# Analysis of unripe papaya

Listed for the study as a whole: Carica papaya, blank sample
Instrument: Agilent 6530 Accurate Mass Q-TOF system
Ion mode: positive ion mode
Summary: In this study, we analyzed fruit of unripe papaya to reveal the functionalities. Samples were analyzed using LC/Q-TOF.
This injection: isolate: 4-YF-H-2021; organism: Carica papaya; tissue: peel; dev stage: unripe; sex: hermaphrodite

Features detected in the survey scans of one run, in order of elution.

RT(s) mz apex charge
2111 452.387 1.2e3 -
2111 185.093 1.9e3 -
2111 350.326 1.1e3 -
2112 261.108 2.4e3 -
2112 230.247 2.2e3 -
2112 115.083 1.2e3 -
2113 424.357 1.6e3 -
2113 380.334 1.5e3 -
2114 193.142 1.4e3 -
2115 274.273 1.8e3 -
2115 185.092 1.7e3 -
2115 308.278 1.3e3 -
2117 694.147 1.5e3 -
2117 261.110 2.7e3 -
2117 408.315 1.4e3 -
2118 158.964 1.2e3 -
2119 308.281 1.3e3 -
2119 103.956 1.2e3 -
2119 748.038 1.5e3 -
2120 185.095 1.6e3 -
2120 484.379 2.6e3 -
2120 424.360 1.7e3 -
2120 149.023 1.5e3 -
2121 452.393 1.3e3 -
2122 102.086 1.5e3 -
2122 331.284 2.1e3 -
2122 391.285 1.7e3 -
2122 468.386 1.3e3 -
2123 228.196 1.8e3 -
2123 408.314 1.6e3 -
2123 313.272 1.5e3 -
2123 193.141 1.3e3 -
2123 399.235 1.5e3 -
2123 424.283 1.2e3 -
2124 484.384 3.1e3 1
2124 440.357 2.9e3 -
2124 438.364 1.4e3 -
2124 660.492 1.3e3 -
2124 396.331 2.9e3 -
2124 308.278 1.4e3 -
